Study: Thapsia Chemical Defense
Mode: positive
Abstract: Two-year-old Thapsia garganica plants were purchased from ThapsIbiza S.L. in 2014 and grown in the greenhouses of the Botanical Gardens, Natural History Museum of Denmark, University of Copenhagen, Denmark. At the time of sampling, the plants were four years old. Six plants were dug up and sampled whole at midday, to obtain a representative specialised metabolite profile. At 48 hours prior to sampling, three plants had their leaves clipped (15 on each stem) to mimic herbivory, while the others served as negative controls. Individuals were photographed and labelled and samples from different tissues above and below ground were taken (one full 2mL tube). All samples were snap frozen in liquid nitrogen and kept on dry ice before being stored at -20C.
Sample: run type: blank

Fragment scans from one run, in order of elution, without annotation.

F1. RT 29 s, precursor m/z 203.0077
203.0065 [100] / 171.0610 [14] / 162.9637 [8] / 162.0272 [6] / 171.1133 [1] / 163.0117 [1]

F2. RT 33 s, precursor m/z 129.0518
129.0516 [100] / 97.0043 [64] / 55.9334 [42] / 72.9372 [21] / 87.9344 [15] / 56.9410 [12] / 88.9802 [11] / 111.0517 [8] / 100.9302 [8] / 97.0321 [7] / 88.0273 [5] / 97.0535 [4] / 72.9668 [2] / 55.9731 [1]

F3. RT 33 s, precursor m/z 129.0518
55.9342 [100] / 72.9365 [91] / 82.9807 [69] / 79.0122 [52] / 56.9632 [47] / 56.9418 [47] / 76.9977 [37] / 40.9679 [21] / 87.9536 [18] / 82.9923 [14] / 56.9782 [7] / 83.0279 [6] / 72.9815 [4] / 57.0041 [2]

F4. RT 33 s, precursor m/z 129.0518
55.9331 [100] / 56.9416 [45] / 62.9809 [42] / 56.9630 [19] / 57.0376 [9] / 72.9373 [7] / 50.9713 [2] / 55.9680 [2]

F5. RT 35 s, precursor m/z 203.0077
71.9526 [100] / 156.8593 [71] / 83.9739 [30] / 123.9417 [29] / 71.9753 [9] / 156.8890 [8] / 71.9979 [5] / 156.9051 [4]

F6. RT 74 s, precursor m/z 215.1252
215.1239 [100] / 96.9598 [55] / 97.9664 [54] / 101.9408 [47] / 56.9342 [44] / 141.9115 [34] / 102.9418 [24] / 85.9629 [20] / 137.8765 [14] / 140.9177 [5] / 96.9993 [5] / 85.0103 [4] / 141.9572 [4] / 181.9432 [4]

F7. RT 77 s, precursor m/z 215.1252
215.1257 [100] / 97.9612 [63] / 96.9597 [48] / 102.9413 [25] / 73.9428 [16] / 55.9345 [15] / 84.9587 [11] / 85.9425 [9] / 69.0707 [7] / 55.9427 [4] / 185.8559 [4] / 96.9853 [4] / 55.0256 [4] / 102.9816 [3]

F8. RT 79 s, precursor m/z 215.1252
215.1260 [100] / 97.9631 [49] / 55.9340 [41] / 56.9336 [22] / 102.9415 [21] / 84.9595 [17] / 101.9380 [17] / 114.9635 [14] / 140.9173 [6] / 143.0075 [4] / 84.9744 [4] / 98.0003 [3] / 102.9692 [2] / 158.0122 [2]

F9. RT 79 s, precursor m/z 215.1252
55.9341 [100] / 101.9502 [68] / 43.0546 [56] / 92.9012 [55] / 101.9309 [54] / 102.9406 [52] / 56.9419 [46] / 92.9189 [14] / 92.9488 [5] / 55.9723 [4] / 102.9850 [3] / 56.9834 [2] / 56.9730 [2] / 103.0076 [1]

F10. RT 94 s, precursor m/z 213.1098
213.1091 [100] / 126.9706 [16] / 95.0853 [11] / 96.9609 [9] / 125.9859 [9] / 172.9740 [8] / 84.9600 [6] / 151.1104 [5] / 115.0735 [4] / 131.9510 [3] / 142.9672 [2] / 163.9705 [2] / 127.0005 [2] / 95.1157 [1]

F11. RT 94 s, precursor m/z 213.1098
84.9592 [100] / 43.0173 [94] / 113.9617 [60] / 101.9390 [57] / 96.9601 [52] / 55.9335 [38] / 113.9394 [35] / 97.9701 [34] / 95.0831 [33] / 131.9303 [31] / 194.9076 [23] / 90.9036 [21] / 98.9848 [9] / 213.1065 [7]

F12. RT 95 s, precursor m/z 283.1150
117.0022 [100] / 139.0040 [29] / 41.0368 [28] / 160.9890 [14] / 43.0551 [10] / 139.0205 [6] / 161.0135 [3] / 117.0581 [3] / 41.0607 [3] / 41.0674 [2]

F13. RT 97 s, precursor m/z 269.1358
41.0373 [100] / 118.9201 [63] / 106.9882 [55] / 135.0431 [50] / 191.9975 [22] / 118.9421 [11] / 135.0850 [6] / 41.0673 [4] / 107.0430 [4] / 119.0100 [2]

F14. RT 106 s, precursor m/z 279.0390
279.0402 [100] / 196.9292 [15] / 204.1360 [14] / 192.8846 [13] / 208.0090 [7] / 81.0694 [6] / 238.0692 [6] / 113.0571 [5] / 269.9868 [4] / 65.0944 [3] / 105.0314 [2] / 196.9565 [2] / 243.0430 [1] / 204.1644 [1]

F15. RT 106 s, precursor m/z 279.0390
162.9954 [100] / 130.9999 [99] / 215.8829 [88] / 126.9455 [49] / 162.9348 [43] / 135.0773 [31] / 67.0531 [26] / 256.9648 [24] / 163.0205 [17] / 67.0693 [7] / 163.0845 [2] / 215.9631 [2]

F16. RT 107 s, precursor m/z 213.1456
55.9341 [100] / 157.0332 [66] / 105.0684 [45] / 46.9849 [39] / 167.0280 [25] / 81.0702 [24] / 97.9686 [23] / 56.9415 [20] / 211.0951 [19] / 129.0715 [10] / 157.0849 [5] / 97.9816 [4] / 105.1241 [4] / 55.9719 [3]

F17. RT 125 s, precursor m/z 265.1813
55.0164 [100] / 81.0178 [76] / 56.9415 [60] / 92.9652 [39] / 113.8696 [34] / 118.9215 [20] / 152.9063 [20] / 136.9291 [15] / 81.0570 [4] / 55.0437 [2] / 56.9757 [2]

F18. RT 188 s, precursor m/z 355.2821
355.2840 [100] / 185.8932 [25] / 250.1855 [21] / 263.2411 [18] / 69.0690 [17] / 207.1729 [16] / 331.8411 [12] / 97.0980 [11] / 272.8738 [10] / 337.2080 [6] / 185.9181 [6] / 83.0926 [2] / 263.2959 [2] / 185.9633 [1]

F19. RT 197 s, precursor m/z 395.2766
166.9312 [100] / 248.0658 [100] / 261.2018 [39] / 84.9684 [21] / 248.1056 [14] / 166.9635 [9]

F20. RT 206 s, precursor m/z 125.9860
40.9681 [100] / 41.7367 [21] / 57.9341 [12]

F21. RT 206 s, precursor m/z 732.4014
270.2788 [100] / 732.4017 [32] / 341.0174 [12] / 88.0754 [10] / 271.2828 [4] / 43.0533 [4] / 102.0903 [4] / 70.0636 [4] / 147.0676 [3] / 418.3166 [3] / 344.2957 [3] / 162.0955 [3] / 57.0684 [2] / 270.2273 [2]

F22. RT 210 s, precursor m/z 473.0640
427.0588 [100] / 473.0639 [35] / 428.0586 [8] / 427.1614 [4] / 205.0017 [2] / 188.9700 [2] / 411.0260 [1] / 279.0192 [1] / 130.9840 [1]

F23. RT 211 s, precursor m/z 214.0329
114.9518 [100] / 56.9643 [53] / 75.0255 [48] / 46.9943 [23] / 133.0131 [19] / 73.0457 [17] / 115.0029 [15] / 188.9718 [13] / 45.0149 [10] / 189.9698 [8] / 44.9787 [6] / 115.9587 [6] / 70.9798 [5] / 172.9384 [5]

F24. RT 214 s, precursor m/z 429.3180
429.3190 [100] / 268.1671 [74] / 84.9597 [15] / 261.1267 [15] / 98.9740 [14] / 267.1620 [14] / 97.0318 [14] / 56.9641 [9] / 338.0460 [8] / 132.0061 [8] / 111.0400 [7] / 352.1788 [6] / 282.8206 [3] / 152.0932 [2]

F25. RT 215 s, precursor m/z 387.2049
267.1621 [100] / 268.1667 [15] / 173.0524 [15] / 83.0471 [13] / 165.0921 [12] / 112.9885 [10] / 56.9628 [8] / 69.1020 [7] / 293.1758 [7] / 147.0457 [7] / 57.0689 [7] / 109.0308 [4] / 43.0526 [4] / 267.2508 [3]

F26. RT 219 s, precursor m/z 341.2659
43.0169 [100] / 97.9368 [40] / 277.0749 [39] / 84.9586 [37] / 165.8745 [21] / 43.0446 [7]

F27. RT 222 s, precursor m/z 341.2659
120.8828 [100] / 67.0523 [35] / 308.2611 [25] / 120.9401 [5]

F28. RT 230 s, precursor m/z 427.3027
237.0003 [100] / 83.0859 [96] / 234.0395 [68] / 358.9741 [39] / 419.0508 [8] / 237.0834 [6]

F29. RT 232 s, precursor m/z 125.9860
40.9688 [100] / 43.9509 [30] / 84.9107 [16] / 41.0031 [2]

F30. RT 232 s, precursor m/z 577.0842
577.0830 [100] / 573.1425 [6] / 559.0530 [5] / 573.2732 [3] / 54.9641 [2] / 361.3092 [2] / 423.1515 [1] / 244.8938 [1]

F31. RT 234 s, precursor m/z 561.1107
561.1109 [100] / 332.0674 [11] / 465.4606 [7] / 393.2040 [5] / 558.0518 [3] / 50.9691 [3] / 543.0922 [3] / 457.8318 [2] / 365.3399 [1]

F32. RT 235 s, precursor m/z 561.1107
561.1125 [100] / 96.9598 [74] / 75.0421 [38] / 399.2331 [24] / 75.0516 [13] / 386.2316 [12] / 559.4814 [7] / 118.9800 [4] / 97.0081 [4] / 75.0653 [2] / 399.2847 [2]

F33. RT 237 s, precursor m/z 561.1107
561.1108 [100] / 226.9086 [41] / 469.3117 [24] / 558.6676 [21] / 488.4438 [14] / 543.6804 [9] / 429.1218 [9] / 50.9512 [6] / 287.7286 [5] / 558.7138 [3] / 196.8741 [3] / 107.0766 [2] / 226.9715 [2]

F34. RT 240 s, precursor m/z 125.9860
57.9347 [100] / 84.9594 [85] / 85.0029 [4] / 57.9733 [4] / 41.0477 [3]

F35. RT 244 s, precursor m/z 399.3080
399.3024 [100] / 84.9615 [21] / 217.2058 [18] / 256.8233 [14] / 300.3322 [12] / 343.7903 [7] / 65.0867 [5]

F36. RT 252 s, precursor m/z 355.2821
164.8717 [100] / 108.0809 [34] / 60.0425 [28] / 96.0868 [15] / 165.2038 [14] / 338.3990 [6] / 164.9288 [5] / 121.0619 [4] / 60.0843 [2] / 60.0736 [1]

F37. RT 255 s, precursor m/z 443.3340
443.3322 [100] / 261.1308 [15] / 89.0564 [13] / 149.0308 [12] / 82.0211 [5] / 261.1616 [4] / 143.0585 [3] / 261.2070 [2] / 149.0891 [1]

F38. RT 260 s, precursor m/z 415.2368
295.1936 [100] / 45.0330 [11] / 332.2137 [10] / 345.2372 [6] / 377.3203 [6] / 329.1581 [6] / 415.2330 [6] / 112.9909 [5] / 294.1154 [4] / 295.3055 [3] / 295.7023 [2] / 297.0051 [2] / 339.7670 [2] / 64.9356 [2]

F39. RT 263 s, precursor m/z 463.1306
223.0634 [100] / 297.0818 [73] / 281.0511 [55] / 355.0702 [38] / 371.1010 [34] / 149.0444 [24] / 445.1194 [7] / 207.0315 [6] / 429.0900 [5] / 167.0547 [4] / 298.0808 [4] / 341.0162 [4] / 73.0462 [4] / 223.1201 [3]

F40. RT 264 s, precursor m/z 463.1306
223.0633 [100] / 297.0822 [67] / 281.0514 [63] / 371.1013 [35] / 355.0697 [29] / 149.0446 [26] / 429.0889 [8] / 207.0314 [7] / 341.0164 [5] / 167.0545 [4] / 224.0644 [4] / 266.9987 [3] / 445.1190 [3] / 73.0454 [3]

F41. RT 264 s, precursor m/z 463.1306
281.0508 [100] / 223.0634 [75] / 207.0320 [24] / 355.0700 [20] / 149.0443 [18] / 266.9989 [13] / 73.0461 [12] / 341.0171 [6] / 297.0815 [5] / 282.0512 [4] / 147.0658 [3] / 224.0650 [2] / 356.0717 [1] / 267.9998 [1]

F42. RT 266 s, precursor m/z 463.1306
223.0633 [100] / 281.0511 [63] / 297.0822 [61] / 371.1012 [30] / 355.0699 [29] / 149.0449 [25] / 429.0873 [8] / 207.0319 [6] / 445.1199 [5] / 341.0179 [4] / 167.0556 [4] / 224.0645 [4] / 282.0512 [3] / 73.0466 [3]

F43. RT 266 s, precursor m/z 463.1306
281.0512 [100] / 223.0634 [69] / 207.0322 [24] / 355.0702 [21] / 149.0447 [16] / 73.0466 [15] / 266.9988 [12] / 297.0821 [6] / 341.0174 [5] / 282.0515 [4] / 224.0635 [2] / 356.0691 [1] / 208.0324 [1] / 265.0192 [1]

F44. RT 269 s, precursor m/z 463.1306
281.0504 [100] / 223.0635 [68] / 207.0321 [34] / 355.0696 [29] / 149.0440 [17] / 297.0803 [14] / 266.9984 [12] / 282.0509 [10] / 73.0467 [7] / 341.0171 [7] / 281.1140 [3] / 224.0635 [3] / 45.0140 [3] / 265.0179 [2]

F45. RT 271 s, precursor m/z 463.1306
223.0624 [100] / 297.0823 [80] / 281.0493 [65] / 371.1004 [62] / 355.0679 [56] / 149.0439 [41] / 445.1133 [10] / 356.0689 [10] / 341.0164 [7] / 207.0323 [6] / 297.9715 [5] / 298.0785 [5] / 354.9931 [4] / 282.0528 [4]

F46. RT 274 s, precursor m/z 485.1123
186.2228 [100] / 69.0439 [56] / 404.6586 [6] / 69.0717 [3] / 157.8000 [2] / 277.3380 [2]

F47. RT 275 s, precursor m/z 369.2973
41.0376 [100] / 98.9846 [96] / 58.0634 [81] / 99.0345 [9] / 41.0627 [8]

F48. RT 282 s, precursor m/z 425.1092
45.0319 [100] / 101.9352 [93] / 112.9995 [93] / 289.1238 [56] / 311.1231 [32] / 211.0298 [31] / 107.0803 [15] / 289.1675 [7] / 113.0416 [5]

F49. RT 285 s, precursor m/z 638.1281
638.1281 [100] / 620.1043 [9] / 611.0075 [8] / 495.3302 [5] / 476.8993 [3] / 610.2908 [1] / 620.1729 [1]

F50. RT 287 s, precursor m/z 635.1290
635.1312 [100] / 158.9630 [15] / 168.9346 [12] / 284.0591 [7] / 294.8848 [6] / 356.9943 [5] / 357.1501 [4] / 589.3105 [3] / 631.7580 [3] / 424.8678 [2] / 159.0039 [1] / 284.1031 [1]

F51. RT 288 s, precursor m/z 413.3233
413.3241 [100] / 57.0685 [35] / 47.0508 [31] / 121.0623 [24] / 354.3944 [20]

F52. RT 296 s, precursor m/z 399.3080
399.3068 [100] / 64.9771 [74] / 282.9006 [34] / 83.9068 [18] / 110.8651 [17] / 104.9495 [12] / 90.9766 [9] / 65.0044 [5]

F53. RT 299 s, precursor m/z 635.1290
635.1313 [100] / 617.1146 [28] / 206.1475 [28] / 431.3556 [21] / 259.1479 [11] / 403.2515 [9] / 205.1684 [4] / 206.1893 [3] / 617.2083 [2] / 618.4881 [2]

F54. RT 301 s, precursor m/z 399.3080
59.0314 [100] / 305.1122 [36] / 102.9100 [20]

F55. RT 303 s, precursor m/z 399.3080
59.0309 [100] / 213.0727 [74] / 253.0186 [63] / 64.9755 [45] / 237.1798 [13] / 399.3060 [8] / 253.0914 [6] / 213.1492 [4] / 59.0818 [2]

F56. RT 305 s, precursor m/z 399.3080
59.0300 [100] / 73.0466 [92] / 396.7585 [24] / 399.3055 [16] / 279.0955 [14] / 73.0846 [3] / 59.0666 [2]

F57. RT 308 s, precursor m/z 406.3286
406.3297 [100] / 186.2210 [19] / 360.3261 [14] / 185.8423 [1] / 337.8534 [1]

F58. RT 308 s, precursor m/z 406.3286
186.2221 [100] / 74.0988 [45] / 57.0697 [45] / 130.1588 [34]

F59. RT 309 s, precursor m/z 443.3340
443.3386 [100] / 323.2252 [54] / 177.0059 [26] / 88.0769 [22] / 324.2294 [16] / 90.9766 [16] / 324.2630 [7] / 90.9963 [4] / 177.0703 [2] / 88.1154 [1] / 323.8995 [1] / 324.3087 [1]

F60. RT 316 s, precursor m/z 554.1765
355.0706 [100] / 371.1013 [43] / 223.0640 [41] / 281.0517 [18] / 266.9995 [10] / 73.0470 [10] / 297.0823 [6] / 356.0706 [6] / 207.0321 [4] / 341.0184 [3] / 429.0892 [2] / 372.1018 [2] / 282.0522 [1]

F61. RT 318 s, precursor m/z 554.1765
355.0701 [100] / 371.1007 [52] / 223.0627 [40] / 281.0505 [21] / 266.9981 [14] / 73.0463 [11] / 356.0676 [5] / 297.0812 [5] / 429.0882 [4] / 341.0180 [4] / 207.0316 [4] / 355.1613 [3] / 372.0990 [3] / 268.0002 [1]

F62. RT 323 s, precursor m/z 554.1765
73.0470 [100] / 207.0332 [63] / 266.9993 [60] / 281.0515 [51] / 223.0630 [22] / 355.0721 [10] / 265.0212 [8] / 147.0647 [7] / 341.0196 [5] / 250.9685 [4] / 149.0446 [4] / 74.0491 [3] / 73.0881 [3] / 282.0545 [3]

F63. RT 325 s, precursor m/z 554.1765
355.0701 [100] / 371.1013 [53] / 223.0635 [32] / 281.0513 [24] / 266.9991 [19] / 297.0833 [11] / 73.0464 [6] / 356.0720 [5] / 89.0587 [4] / 355.8655 [3] / 222.0823 [3] / 372.2295 [3] / 385.3002 [3] / 371.0431 [3]

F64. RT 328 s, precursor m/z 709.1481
709.1484 [100] / 301.1501 [3] / 704.6063 [2] / 329.1692 [2] / 468.1375 [1] / 693.1459 [1] / 691.1368 [1] / 207.0337 [1] / 437.7521 [1] / 611.4598 [1] / 533.6793 [1] / 53.9496 [1]

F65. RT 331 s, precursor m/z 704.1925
371.1027 [100] / 355.0685 [58] / 223.0640 [49] / 447.1002 [43] / 429.0913 [31] / 281.0508 [19] / 445.1169 [16] / 704.1978 [16] / 299.0598 [15] / 521.1191 [13] / 373.0779 [13] / 297.0848 [11] / 372.1052 [10] / 389.1131 [7]

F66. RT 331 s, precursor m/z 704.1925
281.0518 [100] / 223.0641 [89] / 341.0190 [86] / 355.0716 [83] / 266.9996 [61] / 73.0474 [55] / 207.0315 [43] / 429.0897 [17] / 356.0697 [11] / 313.2738 [8] / 681.4734 [8] / 209.2475 [5] / 281.0990 [5] / 341.0877 [4]

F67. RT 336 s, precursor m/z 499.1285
90.9740 [100] / 499.1277 [87] / 210.0242 [81] / 238.0810 [64] / 57.0326 [63] / 225.0607 [50] / 481.2515 [47] / 439.3113 [42] / 255.2268 [28] / 210.1074 [7] / 210.0617 [7] / 481.3514 [5] / 439.3821 [4]

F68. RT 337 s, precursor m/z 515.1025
515.1016 [100] / 284.2965 [1] / 511.6942 [1]

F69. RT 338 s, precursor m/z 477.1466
73.0469 [100] / 207.0341 [43] / 237.0796 [42] / 147.0641 [27] / 207.0694 [24] / 112.0477 [16] / 341.0164 [14] / 165.9419 [13] / 164.0602 [6] / 148.0619 [6] / 223.0640 [5] / 73.0797 [5] / 281.0562 [5] / 237.9592 [4]

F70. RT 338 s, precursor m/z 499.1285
238.0819 [100] / 149.0620 [75] / 59.0473 [60] / 429.2801 [56] / 240.0752 [54] / 239.0735 [41] / 73.0484 [39] / 209.0317 [29] / 51.9326 [19] / 68.0581 [11] / 149.1183 [9] / 313.2233 [9] / 70.0931 [7] / 57.0382 [6]

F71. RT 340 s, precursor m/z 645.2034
645.2049 [100] / 45.0340 [13] / 282.0484 [10] / 611.3845 [8] / 330.7899 [8] / 343.0106 [6] / 269.0002 [5] / 266.9959 [4] / 147.0637 [4] / 238.0750 [3] / 184.8871 [3] / 342.0201 [3] / 281.8021 [3] / 530.9935 [2]

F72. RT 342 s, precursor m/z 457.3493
457.3512 [100] / 222.1568 [24] / 186.9126 [11] / 184.8872 [10] / 454.7990 [3] / 222.2382 [2] / 426.4365 [1]

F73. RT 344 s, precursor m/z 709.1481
709.1483 [100] / 73.0279 [10] / 635.1699 [8] / 686.4509 [4] / 576.6350 [4] / 622.1551 [4] / 173.9395 [3] / 662.9689 [2] / 705.9135 [2] / 691.1304 [1] / 200.9482 [1] / 617.1136 [1] / 384.1616 [1] / 635.2458 [1]

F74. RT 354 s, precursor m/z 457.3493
457.3497 [100] / 45.0334 [25] / 261.1277 [15] / 262.1365 [11] / 107.0089 [9] / 45.0643 [2] / 262.1970 [1]

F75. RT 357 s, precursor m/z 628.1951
73.0469 [100] / 266.9996 [76] / 281.0512 [54] / 207.0321 [42] / 355.0707 [29] / 223.0633 [26] / 341.0184 [19] / 147.0650 [12] / 268.0008 [8] / 356.0694 [7] / 149.0447 [5] / 265.0193 [4] / 324.9859 [3] / 73.0888 [3]

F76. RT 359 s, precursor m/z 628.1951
73.0467 [100] / 266.9993 [83] / 281.0515 [55] / 207.0324 [31] / 355.0697 [29] / 223.0637 [27] / 341.0179 [24] / 147.0654 [10] / 149.0449 [6] / 267.9991 [4] / 324.9862 [4] / 265.0195 [2] / 282.0518 [2] / 45.0152 [2]

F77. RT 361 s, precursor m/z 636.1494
636.1475 [100] / 209.0198 [8] / 90.9762 [5] / 59.0485 [5] / 285.0471 [3] / 632.2927 [2] / 633.0355 [1] / 590.4440 [1] / 526.2469 [1] / 357.1227 [1] / 209.0919 [1]

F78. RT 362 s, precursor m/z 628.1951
355.0706 [100] / 371.1013 [82] / 429.0888 [22] / 223.0636 [20] / 281.0517 [20] / 445.1211 [16] / 297.0827 [15] / 341.0180 [14] / 266.9997 [11] / 372.1024 [5] / 73.0464 [4] / 355.1647 [3] / 207.0326 [3] / 356.0733 [3]

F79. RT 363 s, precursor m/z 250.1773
122.0619 [100] / 70.9311 [30] / 122.1476 [4]

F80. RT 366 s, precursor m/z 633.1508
633.1483 [100] / 238.0544 [20] / 404.9866 [13] / 238.0702 [5] / 589.3698 [2] / 350.3004 [1] / 612.3067 [1] / 238.1278 [1]

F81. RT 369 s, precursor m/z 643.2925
643.2888 [100] / 546.2936 [10] / 161.0239 [3] / 546.3577 [1]

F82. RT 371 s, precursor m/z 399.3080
399.3083 [100] / 353.2280 [60] / 45.0328 [56] / 60.0429 [50] / 66.0602 [12] / 353.3081 [4] / 292.1364 [3]

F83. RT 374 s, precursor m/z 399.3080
399.3060 [100] / 219.0320 [36] / 217.1079 [11] / 219.0721 [5] / 373.1503 [2] / 219.1130 [1]

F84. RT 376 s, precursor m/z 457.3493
457.3528 [100] / 129.0483 [28] / 261.1334 [28] / 454.7402 [11] / 405.1624 [11] / 261.1629 [6] / 261.2355 [1]

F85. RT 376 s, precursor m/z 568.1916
371.1016 [100] / 519.1389 [57] / 281.0517 [24] / 503.1076 [24] / 237.0789 [15] / 355.0700 [15] / 445.1200 [11] / 520.1392 [9] / 223.0635 [8] / 297.0822 [7] / 372.1019 [6] / 568.1920 [5] / 341.0182 [4] / 163.0612 [4]

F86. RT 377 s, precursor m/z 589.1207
589.1205 [100] / 133.0852 [1]

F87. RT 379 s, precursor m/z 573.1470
573.1491 [100] / 217.1009 [34] / 285.0398 [31] / 237.0788 [30] / 97.0093 [30] / 284.0471 [19] / 314.7081 [19] / 469.3134 [17] / 147.0649 [14] / 286.0395 [12] / 239.0754 [11] / 271.9898 [11] / 149.0420 [10] / 73.0453 [9]

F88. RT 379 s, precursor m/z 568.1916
355.0697 [100] / 281.0512 [67] / 237.0797 [55] / 371.1009 [36] / 223.0631 [24] / 266.9977 [20] / 341.0173 [15] / 415.0358 [15] / 73.0464 [12] / 297.0826 [12] / 503.1062 [9] / 429.0888 [9] / 147.0642 [8] / 221.0824 [6]

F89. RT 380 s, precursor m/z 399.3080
399.3057 [100] / 73.0275 [66] / 73.0444 [11] / 73.0617 [5] / 287.1894 [1]

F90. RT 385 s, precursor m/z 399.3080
394.2231 [100] / 399.3106 [48] / 294.9664 [35]

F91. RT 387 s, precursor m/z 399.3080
223.4404 [100] / 399.3066 [97] / 214.2227 [52] / 223.5135 [5]
